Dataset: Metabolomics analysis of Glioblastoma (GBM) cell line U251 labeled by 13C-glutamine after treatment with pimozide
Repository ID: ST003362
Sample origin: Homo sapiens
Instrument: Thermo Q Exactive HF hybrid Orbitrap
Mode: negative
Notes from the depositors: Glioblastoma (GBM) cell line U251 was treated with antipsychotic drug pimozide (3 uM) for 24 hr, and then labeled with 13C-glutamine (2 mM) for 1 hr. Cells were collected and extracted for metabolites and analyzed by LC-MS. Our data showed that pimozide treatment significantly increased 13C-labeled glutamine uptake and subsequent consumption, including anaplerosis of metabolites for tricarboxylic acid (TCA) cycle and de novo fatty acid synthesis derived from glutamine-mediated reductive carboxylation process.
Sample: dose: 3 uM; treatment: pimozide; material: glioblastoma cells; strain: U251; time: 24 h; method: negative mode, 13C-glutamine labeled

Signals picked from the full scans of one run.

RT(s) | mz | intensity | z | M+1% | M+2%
1328 | 174.956 | 6.4e5 | - | - | -
1328 | 90.933 | 5.7e5 | - | - | -
1328 | 408.847 | 4.3e5 | - | - | -
1328 | 250.887 | 4.0e5 | - | - | -
1328 | 165.894 | 3.6e5 | - | - | -
1328 | 118.924 | 3.3e5 | 1 | 16 | -
1328 | 252.883 | 3.2e5 | - | - | -
1328 | 145.918 | 3.1e5 | - | - | -
1328 | 354.875 | 3.1e5 | - | - | -
1328 | 150.934 | 3.1e5 | - | - | -
1328 | 344.851 | 3.0e5 | - | - | -
1328 | 410.842 | 3.0e5 | - | - | -
1328 | 104.929 | 3.0e5 | - | - | -
1328 | 208.940 | 2.9e5 | - | - | -
1328 | 121.905 | 2.8e5 | - | - | -
1328 | 196.922 | 2.7e5 | - | - | -
1328 | 158.978 | 2.2e5 | - | - | -
1328 | 356.870 | 2.1e5 | - | - | -
1328 | 191.924 | 2.0e5 | - | - | -
1328 | 154.974 | 1.6e6 | - | - | -
1328 | 163.897 | 1.0e6 | - | - | -
1328 | 143.924 | 1.0e6 | - | - | -
1328 | 119.908 | 8.5e5 | - | - | -
1328 | 225.897 | 7.6e5 | - | - | -
1328 | 182.900 | 6.6e5 | - | - | -
1328 | 184.896 | 4.3e5 | - | - | -
1328 | 332.826 | 3.9e5 | 1 | 13 | 45
1328 | 230.956 | 3.6e5 | - | - | -
1328 | 330.830 | 3.5e5 | - | - | -
1328 | 68.014 | 2.7e5 | - | - | -
1328 | 256.955 | 2.5e5 | - | - | -
1328 | 145.942 | 2.3e5 | - | - | -
1328 | 227.894 | 2.3e5 | - | - | -
1328 | 337.861 | 2.1e5 | - | - | -
1328 | 338.859 | 1.8e5 | - | - | -
1328 | 170.833 | 3.7e5 | - | - | -
1328 | 140.887 | 2.9e5 | - | - | -
1328 | 172.831 | 2.3e5 | - | - | -
1328 | 168.837 | 2.3e5 | - | - | -
1328 | 179.902 | 1.8e5 | - | - | -
1328 | 136.895 | 1.4e6 | 1 | 9 | 63
1328 | 155.866 | 3.8e5 | - | - | -
1328 | 265.850 | 3.7e5 | - | - | -
1328 | 267.847 | 2.9e5 | - | - | -
1328 | 163.840 | 2.0e5 | - | - | -
1328 | 108.899 | 1.9e5 | - | - | -
1328 | 169.834 | 1.3e6 | - | - | -
1328 | 167.837 | 9.9e5 | - | - | -
1328 | 171.832 | 6.9e5 | - | - | -
1328 | 153.869 | 5.8e5 | - | - | -
1328 | 130.878 | 3.8e5 | - | - | -
1328 | 219.845 | 3.4e5 | - | - | -
1328 | 174.868 | 2.8e5 | - | - | -
1329 | 258.818 | 2.2e5 | - | - | -
1329 | 164.836 | 1.6e6 | - | - | -
1329 | 259.815 | 1.2e6 | 1 | 6 | 17
1329 | 166.835 | 4.7e5 | - | - | -
1329 | 256.822 | 2.0e5 | - | - | -
1329 | 129.870 | 2.0e5 | - | - | -
1329 | 128.882 | 3.9e5 | - | - | -
1329 | 221.903 | 3.9e5 | 1 | 15 | 41
1329 | 69.009 | 3.9e5 | - | - | -
1329 | 92.928 | 1.2e6 | - | - | -
1329 | 94.925 | 8.3e5 | - | - | -
1329 | 196.811 | 6.6e5 | - | - | -
1329 | 346.055 | 2.1e5 | - | - | -
1329 | 198.808 | 7.9e5 | - | - | -
1330 | 203.799 | 2.9e5 | - | - | -
1330 | 183.834 | 6.1e5 | - | - | -
1330 | 158.847 | 3.1e5 | - | - | -
1330 | 68.996 | 2.4e5 | - | - | -
1330 | 180.900 | 6.6e5 | - | - | -
1331 | 165.844 | 2.1e5 | - | - | -
1331 | 203.844 | 7.2e5 | - | - | -
1331 | 161.850 | 6.8e5 | - | - | -
1331 | 211.830 | 3.6e5 | - | - | -
1331 | 163.847 | 6.3e5 | - | - | -
1331 | 155.866 | 4.1e5 | - | - | -
1332 | 134.895 | 8.2e5 | - | - | -
1332 | 145.924 | 4.6e5 | - | - | -
1332 | 98.939 | 3.3e5 | - | - | -
1332 | 189.921 | 2.7e5 | - | - | -
1332 | 142.929 | 2.2e5 | - | - | -
1332 | 117.929 | 1.2e6 | - | - | -
1332 | 101.934 | 7.2e5 | - | - | -
1332 | 163.897 | 6.6e5 | - | - | -
1332 | 153.868 | 6.6e5 | - | - | -
1332 | 119.907 | 5.4e5 | - | - | -
1332 | 114.934 | 4.8e5 | - | - | -
1332 | 173.926 | 4.3e5 | - | - | -
1332 | 121.905 | 1.9e5 | - | - | -
1332 | 118.924 | 1.7e6 | 1 | 13 | 3
1332 | 101.941 | 3.2e5 | - | - | -
1332 | 165.894 | 2.3e5 | - | - | -
1332 | 137.898 | 2.1e5 | - | - | -
1333 | 136.895 | 1.8e5 | - | - | -
1333 | 136.910 | 3.2e5 | - | - | -
1334 | 100.961 | 2.3e5 | - | - | -
1334 | 129.867 | 2.8e5 | - | - | -
1334 | 123.878 | 2.1e5 | - | - | -
1335 | 177.845 | 3.6e5 | - | - | -
1335 | 222.830 | 2.9e5 | - | - | -
1335 | 219.862 | 3.6e5 | - | - | -
1335 | 224.827 | 2.5e5 | - | - | -
1335 | 227.894 | 2.0e5 | - | - | -
1335 | 213.873 | 2.6e5 | - | - | -
1335 | 187.873 | 3.7e5 | - | - | -
1336 | 219.845 | 3.9e5 | - | - | -
1336 | 189.869 | 1.0e6 | - | - | -
1336 | 221.842 | 3.2e5 | - | - | -
1336 | 265.850 | 5.0e5 | 1 | 11 | 84
1336 | 68.996 | 2.6e5 | - | - | -
1337 | 191.866 | 5.6e5 | - | - | -
1338 | 189.858 | 1.1e6 | - | - | -
1338 | 187.861 | 1.7e6 | - | - | -
1338 | 158.847 | 2.6e5 | - | - | -
1338 | 141.868 | 3.0e5 | - | - | -
1338 | 214.880 | 2.2e5 | - | - | -
1339 | 197.902 | 2.1e5 | - | - | -
1339 | 258.915 | 2.5e5 | - | - | -
1340 | 138.860 | 2.4e5 | - | - | -
1341 | 197.890 | 3.6e5 | - | - | -
1341 | 135.971 | 2.3e5 | - | - | -
1342 | 170.871 | 7.8e5 | 1 | 2 | -
1342 | 128.878 | 4.7e5 | - | - | -
1344 | 102.949 | 1.1e6 | - | - | -
1344 | 336.858 | 6.9e5 | 1 | 11 | -
1344 | 350.874 | 1.8e5 | - | - | -
1344 | 143.939 | 3.8e5 | - | - | -
1344 | 187.929 | 8.8e5 | - | - | -
1345 | 191.931 | 3.5e5 | - | - | -
1346 | 204.944 | 1.2e6 | - | - | -
1346 | 204.956 | 2.3e5 | - | - | -
1347 | 172.868 | 5.2e5 | - | - | -
1347 | 128.975 | 1.3e6 | 1 | 2 | -
1347 | 152.978 | 6.8e5 | - | - | -
1347 | 188.933 | 5.3e5 | - | - | -
1348 | 326.830 | 2.3e5 | - | - | -
1348 | 126.881 | 7.6e5 | - | - | -
1350 | 307.855 | 2.5e5 | - | - | -
1350 | 160.954 | 4.3e5 | 1 | 3 | -
1350 | 144.943 | 2.8e5 | - | - | -
1350 | 308.863 | 2.7e5 | - | - | -
1355 | 209.927 | 3.7e5 | - | - | -
1356 | 199.898 | 3.8e5 | - | - | -
1357 | 102.976 | 1.1e6 | - | - | -
1357 | 235.926 | 1.5e6 | - | - | -
1357 | 207.931 | 1.2e6 | - | - | -
1357 | 249.941 | 3.7e5 | - | - | -
1359 | 178.958 | 1.9e5 | - | - | -
1360 | 96.969 | 4.7e5 | - | - | -
1365 | 172.937 | 2.7e5 | - | - | -
